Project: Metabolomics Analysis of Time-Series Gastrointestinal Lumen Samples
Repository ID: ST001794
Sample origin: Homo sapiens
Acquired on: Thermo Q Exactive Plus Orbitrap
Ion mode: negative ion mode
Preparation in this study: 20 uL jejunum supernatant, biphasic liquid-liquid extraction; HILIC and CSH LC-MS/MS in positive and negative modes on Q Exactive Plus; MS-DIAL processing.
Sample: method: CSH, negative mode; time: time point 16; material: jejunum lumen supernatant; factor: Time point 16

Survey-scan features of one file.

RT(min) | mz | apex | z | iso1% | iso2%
5.48 | 439.2820 | 2.1e5 | - | - | -
5.48 | 288.9077 | 1.6e5 | - | - | -
5.48 | 215.0811 | 1.0e5 | - | - | -
5.49 | 381.0079 | 1.1e5 | - | - | -
5.49 | 1173.7557 | 2.3e5 | 1 | 60 | -
5.50 | 483.3255 | 3.2e5 | 1 | 39 | -
5.50 | 118.0282 | 1.9e5 | - | - | -
5.51 | 135.0343 | 3.1e5 | - | - | -
5.51 | 218.0052 | 1.7e5 | - | - | -
5.51 | 467.3640 | 1.5e5 | - | - | -
5.51 | 431.3879 | 6.2e5 | 1 | 36 | -
5.51 | 792.5745 | 5.9e5 | 1 | 56 | -
5.51 | 536.3939 | 4.7e5 | - | - | -
5.52 | 381.3724 | 8.5e5 | 1 | 34 | -
5.52 | 1175.7735 | 7.8e5 | 1 | 83 | 38
5.52 | 118.6002 | 3.2e5 | - | - | -
5.52 | 516.4039 | 3.0e5 | 1 | 29 | -
5.52 | 304.2121 | 1.9e5 | - | - | -
5.52 | 561.4505 | 1.7e5 | - | - | -
5.53 | 140.9997 | 8.1e5 | - | - | -
5.53 | 118.6028 | 1.7e5 | - | - | -
5.54 | 118.3520 | 5.5e5 | - | - | -
5.54 | 212.0994 | 2.3e5 | - | - | -
5.54 | 886.5768 | 2.9e5 | 1 | 74 | -
5.55 | 819.6365 | 1.0e5 | - | - | -
5.56 | 804.5743 | 7.4e5 | 1 | 49 | -
5.56 | 900.5928 | 6.5e5 | 1 | 61 | -
5.56 | 968.5806 | 1.4e5 | - | - | -
5.56 | 173.1168 | 1.3e5 | - | - | -
5.56 | 982.5948 | 1.5e5 | - | - | -
5.56 | 121.0278 | 1.4e5 | - | - | -
5.57 | 212.0958 | 4.1e5 | - | - | -
5.57 | 287.9932 | 1.7e5 | - | - | -
5.57 | 215.0812 | 1.3e5 | - | - | -
5.57 | 156.9957 | 1.2e5 | - | - | -
5.58 | 405.2664 | 1.0e5 | - | - | -
5.59 | 262.0200 | 3.0e5 | - | - | -
5.59 | 806.5802 | 1.2e5 | - | - | -
5.59 | 892.6169 | 8.6e5 | 1 | 57 | 20
5.59 | 469.2643 | 3.7e5 | - | - | -
5.59 | 212.9260 | 3.4e5 | - | - | -
5.59 | 211.2264 | 2.5e5 | - | - | -
5.59 | 226.0895 | 1.8e5 | - | - | -
5.59 | 137.0259 | 1.7e5 | - | - | -
5.60 | 174.9522 | 8.1e5 | - | - | -
5.60 | 212.0516 | 2.3e5 | - | - | -
5.61 | 213.1347 | 1.7e5 | - | - | -
5.61 | 157.0854 | 1.4e5 | - | - | -
5.61 | 218.9623 | 1.1e5 | - | - | -
5.62 | 212.1345 | 5.2e5 | - | - | -
5.62 | 176.9479 | 2.8e5 | - | - | -
5.62 | 220.0189 | 2.0e5 | - | - | -
5.62 | 577.4130 | 1.4e5 | - | - | -
5.62 | 141.0516 | 1.0e5 | - | - | -
5.63 | 135.0342 | 2.4e5 | - | - | -
5.63 | 156.9419 | 2.0e5 | - | - | -
5.63 | 508.3475 | 1.5e5 | - | - | -
5.63 | 297.1519 | 1.0e5 | - | - | -
5.63 | 391.3012 | 8.9e4 | - | - | -
5.63 | 868.6052 | 2.7e5 | 1 | 42 | -
5.63 | 482.3316 | 2.2e5 | - | - | -
5.63 | 590.4906 | 1.4e5 | - | - | -
5.63 | 602.5033 | 1.3e5 | - | - | -
5.63 | 175.9517 | 1.1e5 | - | - | -
5.64 | 409.2433 | 1.4e5 | - | - | -
5.66 | 139.0054 | 5.7e5 | - | - | -
5.66 | 311.1676 | 2.7e5 | 1 | 21 | -
5.66 | 325.1831 | 2.3e5 | - | - | -
5.67 | 596.5243 | 8.9e5 | 1 | 39 | -
5.67 | 844.6055 | 8.2e5 | 1 | 49 | 16
5.67 | 924.6428 | 5.1e5 | 1 | 58 | 21
5.67 | 599.4985 | 4.2e5 | 1 | 37 | -
5.67 | 876.6218 | 3.8e5 | - | - | -
5.67 | 582.5086 | 2.4e5 | 1 | 52 | -
5.67 | 394.2615 | 2.1e5 | - | - | -
5.67 | 370.2426 | 1.8e5 | - | - | -
5.67 | 447.2167 | 1.7e5 | - | - | -
5.67 | 536.5032 | 1.7e5 | - | - | -
5.67 | 777.5624 | 1.5e5 | - | - | -
5.67 | 213.0219 | 1.4e5 | - | - | -
5.68 | 439.2819 | 2.1e5 | - | - | -
5.69 | 877.6257 | 2.6e5 | - | - | -
5.69 | 469.2098 | 9.9e4 | - | - | -
5.69 | 598.5305 | 9.4e4 | - | - | -
5.69 | 215.0810 | 9.0e4 | - | - | -
5.70 | 233.9230 | 1.8e5 | - | - | -
5.70 | 137.0258 | 1.5e5 | - | - | -
5.70 | 222.0155 | 1.0e5 | - | - | -
5.71 | 212.0204 | 8.9e5 | - | - | -
5.71 | 208.9335 | 7.4e5 | - | - | -
5.71 | 212.0515 | 2.4e5 | - | - | -
5.71 | 211.2259 | 2.0e5 | - | - | -
5.71 | 300.9111 | 1.0e5 | - | - | -
5.71 | 240.9444 | 9.9e4 | - | - | -
5.72 | 334.1055 | 1.2e5 | - | - | -
5.72 | 470.2671 | 1.2e5 | - | - | -
5.72 | 265.1470 | 1.0e5 | - | - | -
5.72 | 264.0156 | 9.1e4 | - | - | -
5.72 | 387.0251 | 1.2e5 | - | - | -
5.72 | 297.1520 | 1.1e5 | - | - | -
5.72 | 268.9003 | 1.1e5 | - | - | -
5.72 | 156.9795 | 9.4e4 | - | - | -
5.73 | 446.2222 | 1.1e5 | - | - | -
5.74 | 292.8904 | 2.1e5 | - | - | -
5.74 | 908.6475 | 1.6e5 | - | - | -
5.74 | 137.0260 | 1.2e5 | - | - | -
5.74 | 269.2478 | 1.1e5 | - | - | -
5.74 | 234.9197 | 2.7e5 | - | - | -
5.75 | 212.0479 | 1.9e5 | - | - | -
5.75 | 310.9011 | 1.8e5 | - | - | -
5.75 | 933.0250 | 1.5e5 | - | - | -
5.75 | 215.0807 | 1.2e5 | - | - | -
5.76 | 211.0660 | 9.7e4 | - | - | -
5.77 | 210.9303 | 4.6e5 | - | - | -
5.77 | 932.0205 | 1.6e5 | 2 | 94 | -
5.77 | 214.0646 | 1.5e5 | - | - | -
5.77 | 116.9269 | 1.3e5 | - | - | -
5.77 | 622.5401 | 9.9e4 | - | - | -
5.77 | 598.4955 | 3.6e5 | - | - | -
5.77 | 116.9708 | 1.6e5 | - | - | -
5.77 | 213.0142 | 1.2e5 | - | - | -
5.77 | 600.4936 | 1.1e5 | - | - | -
5.78 | 288.9077 | 2.2e5 | - | - | -
5.79 | 418.9116 | 1.3e5 | - | - | -
5.79 | 358.9940 | 1.3e5 | - | - | -
5.80 | 919.0128 | 1.7e5 | 2 | 87 | -
5.80 | 297.9965 | 1.4e5 | - | - | -
5.80 | 137.0259 | 1.3e5 | - | - | -
5.80 | 627.3385 | 1.1e5 | - | - | -
5.80 | 800.6162 | 9.5e4 | - | - | -
5.81 | 370.8676 | 1.3e5 | - | - | -
5.83 | 135.0343 | 2.5e5 | - | - | -
5.83 | 299.0051 | 2.0e5 | - | - | -
5.83 | 626.3362 | 1.7e5 | - | - | -
5.83 | 140.9840 | 9.2e4 | - | - | -
5.84 | 566.3409 | 1.2e5 | - | - | -
5.84 | 847.4845 | 1.0e5 | 2 | 129 | -
5.85 | 860.9961 | 1.0e5 | - | - | -
5.86 | 508.3473 | 1.4e5 | - | - | -
5.86 | 616.5059 | 1.1e5 | - | - | -
5.87 | 140.9997 | 7.3e5 | - | - | -
5.87 | 344.9292 | 1.2e5 | - | - | -
5.88 | 212.0134 | 6.4e5 | - | - | -
5.89 | 240.9446 | 9.8e4 | - | - | -
5.89 | 287.9104 | 1.1e5 | - | - | -
5.90 | 447.2170 | 1.6e5 | - | - | -
5.90 | 414.8856 | 1.3e5 | - | - | -
5.90 | 292.9449 | 1.3e5 | - | - | -
5.90 | 832.6061 | 1.2e5 | - | - | -
5.90 | 911.0160 | 1.1e5 | 2 | 107 | -
5.90 | 264.0159 | 9.4e4 | - | - | -
5.90 | 574.4956 | 6.5e5 | 1 | 47 | 31
5.90 | 445.2201 | 3.5e5 | - | - | -
5.90 | 571.4962 | 3.5e5 | 1 | 48 | 39
5.90 | 598.5400 | 2.1e5 | 1 | 44 | -
5.90 | 304.2109 | 2.1e5 | - | - | -
5.90 | 445.3522 | 1.5e5 | - | - | -
5.91 | 870.6210 | 3.4e5 | 1 | 39 | -
5.91 | 595.5405 | 2.2e5 | 1 | 26 | -
5.91 | 439.2820 | 1.7e5 | - | - | -
5.91 | 601.5147 | 1.3e5 | - | - | -
5.91 | 268.9004 | 1.2e5 | - | - | -
5.92 | 286.9109 | 4.0e5 | - | - | -
5.94 | 211.0661 | 9.0e4 | - | - | -
5.94 | 409.2429 | 9.8e4 | - | - | -
5.94 | 804.6112 | 9.5e4 | - | - | -
5.95 | 826.6318 | 3.2e5 | 1 | 62 | -
5.95 | 393.2943 | 1.6e5 | - | - | -
5.95 | 140.9849 | 8.9e4 | - | - | -
5.96 | 135.0343 | 2.2e5 | - | - | -
5.97 | 890.6381 | 6.5e5 | 1 | 60 | 16
5.97 | 358.9450 | 1.2e5 | - | - | -
5.97 | 336.9630 | 1.2e5 | - | - | -
5.97 | 115.9191 | 1.1e5 | - | - | -
5.98 | 137.0260 | 1.3e5 | - | - | -
5.98 | 143.0197 | 9.9e4 | - | - | -
5.99 | 215.0811 | 1.4e5 | - | - | -
5.99 | 374.8932 | 1.1e5 | - | - | -
5.99 | 923.5182 | 1.5e5 | - | - | -
5.99 | 508.3476 | 1.4e5 | - | - | -
5.99 | 605.4772 | 1.4e5 | - | - | -
6.00 | 284.9894 | 1.3e5 | - | - | -
6.00 | 383.1733 | 1.2e5 | - | - | -
6.00 | 336.9087 | 1.2e5 | - | - | -
6.01 | 211.2256 | 2.2e5 | - | - | -
6.01 | 135.0344 | 2.2e5 | - | - | -
6.01 | 316.1029 | 1.9e5 | - | - | -
6.01 | 284.2667 | 1.7e5 | - | - | -
6.01 | 434.3369 | 1.3e5 | - | - | -
6.01 | 830.6338 | 1.2e5 | - | - | -
6.01 | 710.5019 | 3.4e5 | 1 | 59 | -
6.01 | 492.3604 | 2.8e5 | - | - | -
6.01 | 577.4128 | 1.6e5 | - | - | -
6.01 | 533.4046 | 1.2e5 | - | - | -
6.02 | 449.3109 | 4.0e5 | - | - | -
6.02 | 593.5243 | 3.8e5 | 1 | 32 | -
6.02 | 910.5091 | 2.0e5 | - | - | -
6.02 | 304.2072 | 1.8e5 | - | - | -
6.02 | 121.0279 | 1.3e5 | - | - | -
6.02 | 287.9934 | 1.2e5 | - | - | -
6.02 | 379.2667 | 1.1e5 | - | - | -
6.03 | 293.1747 | 5.0e5 | - | - | -
6.03 | 910.0074 | 3.9e5 | 1 | 44 | -
6.03 | 419.3183 | 3.4e5 | - | - | -
6.03 | 465.4660 | 2.8e5 | 1 | 19 | -
6.03 | 152.6348 | 2.8e5 | - | - | -
6.03 | 298.1289 | 2.6e5 | - | - | -
6.03 | 344.1343 | 2.3e5 | - | - | -
6.03 | 624.5188 | 1.9e5 | 1 | 26 | -
6.03 | 146.6238 | 1.6e5 | - | - | -
6.03 | 486.8980 | 1.4e5 | - | - | -
6.03 | 152.6386 | 1.3e5 | - | - | -
6.03 | 923.0147 | 1.3e5 | - | - | -
6.03 | 152.8859 | 1.0e5 | - | - | -
6.04 | 491.3578 | 8.1e5 | - | - | -
6.04 | 393.2832 | 2.7e5 | - | - | -
6.04 | 634.5509 | 2.4e5 | - | - | -
6.04 | 344.9292 | 1.5e5 | - | - | -
6.04 | 359.1515 | 1.4e5 | - | - | -
6.04 | 171.1376 | 1.8e5 | - | - | -
6.04 | 450.3130 | 1.4e5 | - | - | -
6.04 | 256.0818 | 1.2e5 | - | - | -
6.05 | 396.9293 | 1.9e5 | - | - | -
6.06 | 215.0812 | 1.3e5 | - | - | -
6.07 | 382.9141 | 1.0e5 | - | - | -
6.08 | 500.9143 | 1.1e5 | - | - | -
6.08 | 126.0908 | 1.0e5 | - | - | -
6.08 | 330.9990 | 1.0e5 | - | - | -
6.08 | 211.2255 | 2.2e5 | - | - | -
6.09 | 838.9802 | 1.8e5 | - | - | -
6.09 | 213.1356 | 1.4e5 | - | - | -
6.09 | 212.1026 | 1.1e5 | - | - | -
6.11 | 358.9940 | 1.6e5 | - | - | -
6.11 | 501.4297 | 2.5e5 | - | - | -
6.11 | 482.3320 | 1.7e5 | - | - | -
6.12 | 426.9321 | 1.4e5 | - | - | -
6.12 | 455.0125 | 9.2e4 | - | - | -
6.12 | 440.9967 | 8.7e4 | - | - | -
6.13 | 926.5225 | 9.8e4 | - | - | -
6.13 | 838.4789 | 2.3e5 | 1 | 46 | -
6.13 | 116.9709 | 1.3e5 | - | - | -
6.13 | 370.8674 | 1.0e5 | - | - | -
6.14 | 142.0395 | 1.1e5 | - | - | -
6.14 | 292.9452 | 9.9e4 | - | - | -
6.14 | 214.0647 | 1.2e5 | - | - | -
6.15 | 212.0516 | 2.6e5 | - | - | -
6.15 | 135.0342 | 2.5e5 | - | - | -
6.15 | 373.0091 | 1.9e5 | - | - | -
6.15 | 920.6483 | 1.8e5 | 1 | 33 | -
6.15 | 264.0157 | 9.0e4 | - | - | -
6.16 | 418.9116 | 1.4e5 | - | - | -
6.18 | 215.0811 | 9.2e4 | - | - | -
6.19 | 279.2319 | 1.2e5 | - | - | -
6.20 | 445.2202 | 3.3e5 | 1 | 40 | 43
6.20 | 902.0111 | 1.5e5 | 2 | 142 | -
6.20 | 286.9109 | 3.5e5 | - | - | -
6.20 | 276.9908 | 1.4e5 | - | - | -
6.20 | 157.0855 | 1.3e5 | - | - | -
6.20 | 201.0242 | 1.1e5 | - | - | -
6.21 | 846.6208 | 3.3e5 | 1 | 54 | -
6.21 | 148.1116 | 1.6e5 | - | - | -
6.21 | 366.9927 | 1.2e5 | - | - | -
6.21 | 345.0144 | 9.6e4 | - | - | -
6.21 | 142.0033 | 9.1e4 | - | - | -
6.22 | 212.0461 | 1.4e5 | - | - | -
6.23 | 387.0253 | 1.5e5 | - | - | -
6.23 | 242.9844 | 1.0e5 | - | - | -
6.23 | 213.1330 | 1.6e5 | - | - | -
6.23 | 501.4303 | 1.2e5 | - | - | -
6.25 | 459.4198 | 2.0e5 | - | - | -
6.25 | 146.9643 | 9.2e4 | - | - | -
6.26 | 292.8905 | 1.9e5 | - | - | -
6.26 | 883.5428 | 9.2e4 | - | - | -
6.26 | 212.0470 | 1.6e5 | - | - | -
6.26 | 409.2438 | 1.3e5 | - | - | -
6.27 | 234.9198 | 2.5e5 | - | - | -
6.27 | 156.9795 | 1.0e5 | - | - | -
6.27 | 383.1736 | 1.0e5 | - | - | -
6.28 | 139.0054 | 5.5e5 | - | - | -
6.28 | 298.1290 | 1.7e5 | - | - | -
6.28 | 882.5441 | 1.2e5 | - | - | -
6.28 | 297.1520 | 1.1e5 | - | - | -
6.28 | 450.3134 | 1.1e5 | - | - | -
6.28 | 142.0395 | 1.1e5 | - | - | -
6.28 | 331.2662 | 4.0e5 | 1 | 26 | -
6.28 | 232.9781 | 2.1e5 | - | - | -
6.28 | 370.2429 | 1.5e5 | - | - | -
6.28 | 199.1693 | 1.3e5 | - | - | -
6.28 | 196.0238 | 1.2e5 | - | - | -
6.28 | 409.4040 | 1.0e5 | - | - | -
6.29 | 393.2948 | 2.1e5 | - | - | -
6.29 | 220.0189 | 1.8e5 | - | - | -
6.29 | 227.2005 | 1.2e5 | - | - | -
6.29 | 264.0156 | 1.1e5 | - | - | -
6.29 | 445.3526 | 1.1e5 | - | - | -
6.30 | 492.3607 | 1.9e5 | - | - | -
6.30 | 403.3054 | 1.1e5 | - | - | -
6.30 | 215.0809 | 9.8e4 | - | - | -
6.31 | 140.9997 | 8.1e5 | - | - | -
6.31 | 176.9479 | 3.2e5 | - | - | -
6.31 | 449.3111 | 3.0e5 | - | - | -
6.31 | 393.2833 | 2.6e5 | - | - | -
6.31 | 394.2616 | 2.4e5 | - | - | -
6.31 | 156.9419 | 2.0e5 | - | - | -
6.31 | 447.2171 | 1.7e5 | - | - | -
6.31 | 786.5253 | 1.3e5 | - | - | -
6.31 | 156.9958 | 1.1e5 | - | - | -
6.31 | 800.5405 | 5.8e5 | 1 | 45 | -
6.31 | 439.2822 | 2.2e5 | - | - | -
6.32 | 287.9933 | 1.6e5 | - | - | -
6.32 | 344.1344 | 1.5e5 | - | - | -
6.32 | 211.2225 | 9.7e4 | - | - | -
6.32 | 208.9335 | 6.2e5 | - | - | -
6.32 | 508.3479 | 1.5e5 | - | - | -
6.33 | 325.1831 | 2.5e5 | - | - | -
6.33 | 262.0201 | 2.4e5 | - | - | -
6.33 | 483.3265 | 2.0e5 | - | - | -
6.33 | 482.3317 | 1.9e5 | - | - | -
6.33 | 917.0151 | 1.5e5 | 2 | 116 | -
6.33 | 215.0811 | 1.0e5 | - | - | -
6.34 | 368.2459 | 4.4e5 | - | - | -
6.34 | 210.9304 | 3.4e5 | - | - | -
6.34 | 311.1677 | 2.7e5 | - | - | -
6.34 | 233.9230 | 1.7e5 | - | - | -
6.34 | 297.9965 | 1.6e5 | - | - | -
6.34 | 507.3731 | 1.5e5 | - | - | -
6.34 | 137.0259 | 1.5e5 | - | - | -
6.34 | 446.2223 | 9.8e4 | - | - | -
6.35 | 173.9560 | 2.5e5 | - | - | -
6.35 | 212.0481 | 1.9e5 | - | - | -
6.35 | 268.9002 | 1.1e5 | - | - | -
6.35 | 213.1351 | 1.7e5 | - | - | -
6.36 | 545.5375 | 2.9e5 | - | - | -
6.36 | 143.1061 | 2.5e5 | - | - | -
6.36 | 310.9011 | 1.9e5 | - | - | -
6.36 | 115.9191 | 1.2e5 | - | - | -
6.36 | 242.9844 | 9.3e4 | - | - | -
6.37 | 628.5467 | 1.7e5 | 1 | 36 | -
6.37 | 642.5306 | 1.4e5 | - | - | -
6.37 | 215.0807 | 8.6e4 | - | - | -
6.38 | 140.9997 | 7.2e5 | - | - | -
6.38 | 264.2890 | 1.1e5 | - | - | -
6.39 | 344.9785 | 9.8e4 | - | - | -
6.40 | 212.1271 | 8.7e5 | - | - | -
6.40 | 212.1344 | 5.4e5 | - | - | -
6.40 | 934.6641 | 2.7e5 | 1 | 57 | -
6.40 | 933.0287 | 2.3e5 | 2 | 100 | -
6.40 | 288.9078 | 2.1e5 | - | - | -
6.40 | 600.5112 | 1.9e5 | - | - | -
6.40 | 336.9087 | 1.5e5 | - | - | -
6.40 | 116.9269 | 1.5e5 | - | - | -
6.40 | 577.4133 | 1.3e5 | - | - | -
6.40 | 470.2672 | 9.2e4 | - | - | -
6.41 | 137.0258 | 1.3e5 | - | - | -
6.41 | 455.0125 | 9.5e4 | - | - | -
6.41 | 359.1527 | 9.2e4 | - | - | -
6.42 | 212.0214 | 5.9e5 | - | - | -
6.43 | 211.2262 | 2.3e5 | - | - | -
6.43 | 213.1323 | 1.5e5 | - | - | -
6.44 | 418.9115 | 1.2e5 | - | - | -
6.45 | 845.4864 | 1.1e5 | - | - | -
6.45 | 215.0810 | 9.8e4 | - | - | -
6.46 | 426.9321 | 1.4e5 | - | - | -
6.46 | 214.0647 | 1.3e5 | - | - | -
6.48 | 212.0992 | 1.9e5 | - | - | -
6.48 | 215.0812 | 1.1e5 | - | - | -
6.49 | 374.8934 | 1.2e5 | - | - | -
6.49 | 861.5000 | 1.1e5 | 2 | 115 | -
6.50 | 212.9270 | 3.1e5 | - | - | -
6.51 | 212.0485 | 1.6e5 | - | - | -
6.51 | 831.4891 | 1.2e5 | - | - | -
6.51 | 146.9644 | 9.9e4 | - | - | -
6.52 | 393.2829 | 2.1e5 | - | - | -
6.53 | 854.6630 | 1.8e5 | - | - | -
6.53 | 114.9347 | 1.1e5 | - | - | -
6.53 | 668.5823 | 8.6e4 | - | - | -
6.54 | 644.5376 | 4.3e5 | - | - | -
6.54 | 358.9451 | 1.4e5 | - | - | -
6.54 | 214.0648 | 1.3e5 | - | - | -
6.54 | 507.3728 | 1.2e5 | - | - | -
6.54 | 196.0238 | 1.1e5 | - | - | -
6.54 | 322.9476 | 1.0e5 | - | - | -
6.54 | 218.9624 | 9.5e4 | - | - | -
6.54 | 226.0897 | 1.1e5 | - | - | -
6.55 | 855.6649 | 9.8e4 | - | - | -
6.55 | 434.3374 | 9.1e4 | - | - | -
6.55 | 646.5363 | 1.8e5 | - | - | -
6.56 | 212.1334 | 9.4e5 | - | - | -
6.56 | 645.5404 | 1.9e5 | - | - | -
6.56 | 382.9140 | 1.0e5 | - | - | -
6.57 | 199.1692 | 1.2e5 | - | - | -
6.58 | 212.0993 | 1.9e5 | - | - | -
6.58 | 344.9293 | 1.4e5 | - | - | -
6.58 | 330.9989 | 1.0e5 | - | - | -
6.58 | 842.6704 | 9.7e4 | - | - | -
6.58 | 816.6558 | 1.6e5 | - | - | -
6.58 | 852.6319 | 1.3e5 | - | - | -
6.59 | 300.9114 | 9.1e4 | - | - | -
6.60 | 213.1359 | 1.5e5 | - | - | -
6.61 | 135.0343 | 2.5e5 | - | - | -
